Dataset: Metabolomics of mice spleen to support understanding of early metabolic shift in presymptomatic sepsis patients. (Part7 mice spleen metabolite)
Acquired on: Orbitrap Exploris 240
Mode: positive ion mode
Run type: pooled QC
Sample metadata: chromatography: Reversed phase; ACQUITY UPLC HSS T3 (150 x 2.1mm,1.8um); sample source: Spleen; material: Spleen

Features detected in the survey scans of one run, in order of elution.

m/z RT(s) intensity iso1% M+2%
315.093 497 1.3e6 21 -
332.120 497 8.1e5 - -
299.062 497 7.5e5 - -
447.283 497 6.5e5 64 -
469.798 497 6.1e5 - -
298.082 497 5.6e5 - -
430.888 497 5.2e5 - -
788.480 497 4.2e5 - -
288.253 497 4.1e5 - -
432.885 497 3.8e5 - -
299.078 497 3.8e5 - -
268.227 498 7.4e5 16 -
656.400 498 5.0e5 - -
325.201 499 5.8e5 - -
689.427 499 5.1e5 78 -
645.401 500 1.3e6 73 -
667.414 500 8.4e5 72 -
185.154 500 4.3e5 - -
167.143 500 3.3e5 - -
579.361 500 2.9e6 58 -
601.375 500 2.3e6 66 -
623.388 500 1.8e6 68 -
209.190 500 8.1e5 - -
191.179 500 7.9e5 - -
153.127 500 3.9e5 - -
189.073 501 1.3e6 8 -
249.183 501 8.8e5 - -
310.201 501 6.7e5 - -
135.117 501 4.0e5 - -
337.271 501 3.7e5 - -
315.157 501 3.3e5 - -
469.296 502 2.8e6 57 -
327.078 502 2.8e6 17 -
294.206 502 1.1e6 - -
876.531 502 7.1e5 58 -
221.117 502 5.4e5 - -
920.557 502 4.6e5 57 -
272.258 502 3.4e5 - -
307.248 502 3.0e5 - -
237.185 502 2.9e5 - -
447.283 502 2.3e6 45 -
788.480 502 1.7e6 45 -
425.270 502 1.6e6 47 -
832.506 502 1.2e6 46 -
403.257 502 8.4e5 36 -
211.169 502 4.4e5 - -
700.427 503 2.1e6 41 12
656.401 503 1.9e6 36 -
744.453 503 1.9e6 45 -
612.374 503 1.7e6 35 8
231.159 503 1.6e6 15 -
175.096 503 7.3e5 - -
101.023 503 4.6e5 - -
436.269 503 4.2e5 - -
119.034 503 4.2e5 - -
269.173 503 3.1e5 - -
253.141 503 2.9e5 - -
568.348 504 1.3e6 32 -
524.322 504 1.0e6 31 -
480.296 504 6.8e5 25 -
309.206 504 1.7e6 18 -
345.275 505 3.0e6 20 -
367.257 505 4.2e5 - -
239.164 506 1.8e6 14 -
256.191 506 4.5e5 - -
183.102 506 4.1e5 - -
330.227 506 3.2e5 - -
310.201 507 8.7e5 - -
368.301 507 3.8e5 - -
205.159 507 3.8e5 - -
198.185 508 3.2e5 - -
301.248 508 5.7e5 - -
291.196 509 1.1e6 20 -
331.188 509 8.5e5 18 -
165.055 509 3.6e5 - -
253.143 509 3.4e5 - -
365.278 510 7.1e5 - -
240.232 510 3.1e5 - -
343.296 510 3.0e6 20 -
186.185 510 3.1e5 - -
280.248 511 8.3e5 - -
263.222 511 4.8e5 - -
161.096 512 3.0e6 11 -
277.180 512 2.6e6 18 -
354.285 512 2.0e6 19 -
203.107 512 1.7e6 14 -
221.117 512 1.2e6 16 -
238.144 512 5.6e5 - -
320.243 512 4.0e5 - -
294.206 512 3.9e5 - -
315.135 512 3.5e5 - -
230.211 512 3.5e5 - -
235.169 517 1.2e6 17 -
256.300 517 8.8e5 18 -
171.102 520 3.0e6 9 -
267.157 520 8.5e5 - -
129.055 520 6.8e5 - -
189.112 520 6.5e5 - -
87.044 520 5.6e5 - -
101.060 520 3.3e5 - -
337.235 521 4.8e5 - -
279.232 521 4.7e5 - -
297.242 521 4.7e5 - -
332.279 521 4.7e5 - -
382.296 522 5.4e5 - -
315.253 522 3.6e5 - -
315.264 523 7.9e5 21 -
219.174 525 3.5e5 - -
279.204 525 3.2e5 - -
163.075 525 2.8e5 - -
297.204 526 6.5e5 - -
682.290 526 5.8e5 34 -
212.201 526 5.1e5 - -
98.984 526 3.5e5 - -
177.127 527 3.1e5 - -
452.280 528 3.3e5 - -
93.741 529 2.2e6 - -
429.340 529 2.2e6 - -
202.078 529 1.8e6 12 -
540.269 529 1.5e6 46 -
467.239 529 1.5e6 30 -
841.653 529 1.5e6 - -
376.293 529 1.2e6 - -
444.362 529 1.1e6 44 -
213.149 529 1.0e6 - -
863.586 529 9.9e5 50 -
879.551 529 9.7e5 48 -
91.738 529 9.3e5 - -
93.628 529 7.8e5 - -
581.232 529 6.3e5 31 -
413.320 529 5.7e5 - -
203.086 529 5.3e5 - -
457.358 529 5.3e5 - -
474.354 529 5.2e5 - -
93.853 529 5.2e5 - -
868.656 529 5.2e5 - -
824.626 529 5.0e5 - -
94.180 529 4.8e5 - -
513.245 529 4.5e5 - -
412.336 529 4.1e5 31 -
107.588 529 3.7e5 - -
613.169 529 3.5e5 - -
394.303 529 3.5e5 - -
497.272 529 3.4e5 - -
878.546 529 3.4e5 - -
635.152 529 3.0e5 - -
315.301 529 1.6e6 21 -
316.321 529 6.3e5 - -
503.290 529 5.2e5 - -
783.553 530 1.5e6 50 -
451.276 530 1.0e6 - -
778.598 530 7.8e5 - -
267.172 530 5.0e5 - -
257.211 531 1.3e6 19 -
366.285 531 9.0e5 - -
349.259 531 7.5e5 - -
397.237 531 3.1e5 - -
310.311 531 1.3e6 22 -
387.214 531 5.9e5 - -
310.201 531 3.0e5 - -
335.125 532 1.3e6 19 -
248.258 532 4.9e5 - -
351.099 532 3.0e5 - -
163.039 533 1.7e6 - -
265.216 533 5.2e5 - -
195.102 533 5.0e5 - -
223.097 533 3.6e5 - -
266.209 533 1.3e6 14 -
360.324 533 4.7e5 - -
332.292 533 3.4e5 - -
269.247 534 5.3e5 - -
309.119 534 2.8e5 - -
361.222 535 1.8e6 17 -
383.204 535 8.0e5 - -
129.055 536 5.9e5 - -
298.082 536 5.4e5 - -
281.173 536 4.5e5 - -
203.128 536 4.2e5 - -
299.079 536 3.9e5 - -
149.045 536 3.0e5 - -
143.070 536 2.8e5 - -
297.082 536 2.8e6 - -
222.183 536 1.3e6 - -
223.064 536 1.2e6 - -
167.055 536 7.6e5 - -
371.101 536 7.5e5 - -
299.062 536 3.9e5 - -
181.049 538 4.9e5 - -
317.115 538 4.1e5 - -
359.291 538 3.4e5 - -
233.211 539 5.9e5 - -
332.331 540 3.1e5 - -
185.117 540 2.4e6 11 -
129.055 540 4.0e5 - -
217.143 540 2.8e5 - -
399.235 541 6.6e5 - -
359.243 541 3.0e5 - -
277.237 541 2.9e5 - -
271.227 542 1.5e6 16 -
285.242 542 8.5e5 18 -
275.222 543 6.9e5 - -
191.085 544 1.6e6 18 -
233.190 544 8.3e5 - -
275.258 544 6.5e5 - -
355.215 544 3.5e5 - -
415.247 544 3.0e5 - -
292.285 544 7.2e5 - -
392.281 544 6.7e5 - -
381.299 544 5.0e5 - -
719.492 545 9.2e5 40 -
397.236 545 6.0e5 21 -
357.244 545 4.7e5 - -
406.297 545 3.0e5 - -
380.301 546 1.9e6 - -
321.166 547 6.6e5 - -
297.082 547 4.8e5 - -
200.201 548 1.2e6 15 -
416.367 548 1.6e6 29 -
421.323 548 3.3e5 - -
363.320 549 3.8e5 - -
247.227 550 7.8e5 14 -
440.268 551 2.7e6 25 -
423.241 551 6.0e5 - -
467.205 551 2.9e5 - -
336.311 552 2.1e6 21 -
443.205 552 2.0e6 19 -
416.268 552 1.2e6 19 -
421.223 552 1.2e6 19 -
459.179 552 8.8e5 19 -
319.284 552 8.5e5 21 -
682.290 552 5.4e5 - -
427.267 552 5.0e5 22 -
326.378 552 4.0e5 - -
291.253 553 1.1e6 17 -
308.280 553 5.5e5 18 -
352.306 553 5.1e5 23 -
273.185 553 1.6e6 17 -
335.279 553 5.3e5 22 -
396.332 553 4.0e5 - -
255.232 553 3.7e5 - -
746.561 553 3.2e5 - -
675.558 554 3.9e5 - -
709.234 554 3.4e5 - -
788.094 555 3.8e5 - -
788.205 555 2.9e5 - -
394.280 555 1.2e6 20 -
834.333 555 4.5e5 - -
468.308 555 4.0e5 - -
787.925 555 4.0e5 - -
372.347 555 3.2e5 - -
746.299 555 3.0e5 - -
746.458 555 2.9e5 - -
571.418 556 3.0e6 29 -
313.178 556 2.4e6 17 -
183.174 556 2.3e6 13 -
359.243 556 2.0e6 18 -
292.248 556 1.5e6 21 -
579.404 556 5.5e5 - -
574.449 556 5.2e5 - -
318.245 556 5.1e5 - -
109.101 556 4.4e5 - -
323.200 556 4.2e5 - -
95.085 556 4.0e5 - -
301.218 556 4.0e5 - -
787.981 556 4.0e5 - -
415.209 556 3.7e5 - -
746.615 556 3.5e5 65 -
201.185 556 3.5e5 - -
834.388 556 3.1e5 - -
132.958 557 2.3e6 - -
487.231 557 1.2e6 24 -
465.249 557 1.1e6 24 -
363.311 557 7.6e5 - -
385.293 557 4.0e5 - -
310.238 557 3.4e5 - -
746.667 557 2.9e5 - -
268.227 557 1.3e6 - -
191.179 557 8.9e5 - -
503.205 557 3.7e5 - -
233.190 557 3.7e5 - -
373.306 559 5.9e5 23 -
429.319 561 5.6e5 23 -
387.274 561 5.3e5 23 -
531.258 561 4.6e5 - -
397.271 565 1.8e6 22 8
405.285 565 8.0e5 23 23
427.267 565 3.0e6 22 -
422.311 565 2.0e6 28 -
548.346 565 1.7e6 31 -
271.190 565 4.6e5 - -
739.606 566 7.0e5 47 -
344.226 567 3.7e5 - -
402.338 567 3.6e5 - -
267.268 567 3.5e5 - -
371.327 567 1.4e6 19 -
390.358 567 6.8e5 24 -
675.419 567 6.3e5 85 -
697.432 567 6.0e5 54 -
653.406 569 1.1e6 66 -
512.416 569 2.7e6 27 6
592.373 569 1.3e6 28 -
631.393 569 1.2e6 73 -
609.380 571 1.7e6 61 -
587.366 571 2.0e6 63 -
258.243 571 9.6e5 18 -
565.353 572 2.0e6 71 -
247.227 573 2.6e6 15 -
403.233 573 2.3e6 22 -
556.442 573 1.2e6 30 -
425.215 573 1.0e6 18 -
636.399 573 9.8e5 34 -
107.070 573 9.3e5 - -
329.160 573 8.3e5 20 -
543.340 573 2.3e6 64 -
521.327 574 2.3e6 61 -
499.314 575 2.2e6 59 -
494.324 575 1.4e6 26 -
291.253 575 8.6e5 22 -
308.280 575 4.2e5 - -
440.358 575 2.9e5 - -
680.425 575 7.6e5 37 -
284.331 575 6.4e5 22 -
600.468 575 5.7e5 30 -
396.332 575 2.8e5 - -
477.301 576 1.7e6 62 -
936.568 576 5.2e5 55 21
330.337 577 5.6e5 20 -
325.199 577 2.0e6 16 -
285.206 577 1.5e6 17 -
455.288 577 9.9e5 61 -
892.542 577 7.3e5 49 17
724.451 577 4.6e5 36 -
433.274 577 4.1e5 58 -
848.516 578 1.1e6 50 15
804.489 579 1.3e6 47 17
427.267 580 2.6e6 23 -
760.463 580 1.4e6 47 13
422.311 580 1.2e6 25 -
405.285 580 8.5e5 22 -
309.204 580 2.1e6 - -
203.128 580 1.4e6 12 -
185.117 580 9.3e5 - -
231.159 580 7.5e5 12 -
375.290 580 5.0e5 44 -
217.143 581 1.6e6 12 -
716.437 581 1.2e6 48 15
397.303 581 4.9e5 31 -
496.306 581 2.8e5 - -
672.411 582 9.8e5 44 -
628.384 583 7.5e5 41 -
310.208 584 3.7e5 - -
584.358 584 6.2e5 39 -
318.264 584 5.2e5 - -
372.347 584 4.0e5 - -
540.332 584 3.6e5 - -
444.362 585 3.5e5 33 -
227.201 589 3.0e5 - -
343.332 594 7.1e5 25 -
285.242 598 3.3e5 - -
568.340 598 1.1e6 35 -
463.131 599 1.1e6 38 24
480.157 599 3.4e5 38 -
371.101 599 3.1e5 - -
566.322 601 3.5e5 35 -
402.358 602 1.9e6 24 -
353.230 603 3.6e5 20 -
294.240 603 3.4e5 - -
272.258 603 1.4e6 16 -
228.232 609 9.3e5 17 -
299.258 611 8.1e5 19 -
313.274 611 4.5e5 20 -
261.242 615 5.8e5 - -
363.172 617 7.9e5 20 -
385.154 617 4.1e5 - -
283.263 618 4.1e5 18 -
544.340 621 6.5e5 30 -
520.339 624 4.0e5 31 -
364.342 627 5.9e5 19 -
371.101 628 5.0e5 35 16
471.236 628 4.7e5 23 -
444.299 628 4.0e5 - -
449.254 628 2.8e5 - -
228.232 631 3.9e5 - -
600.468 634 5.0e5 33 -
488.325 636 8.0e5 24 -
408.368 636 5.8e5 26 -
515.262 636 2.8e5 - -
556.442 636 5.2e5 35 -
379.238 636 4.8e5 27 -
250.086 636 3.3e5 - -
172.133 638 8.7e5 9 -
194.115 638 6.7e5 - -
325.235 639 7.8e5 19 -
468.389 639 5.1e5 30 -
303.253 639 3.8e5 - -
285.242 639 3.6e5 - -
532.351 643 7.7e5 24 -
705.436 643 3.0e5 77 -
452.395 644 8.1e5 24 -
688.521 644 2.9e5 44 -
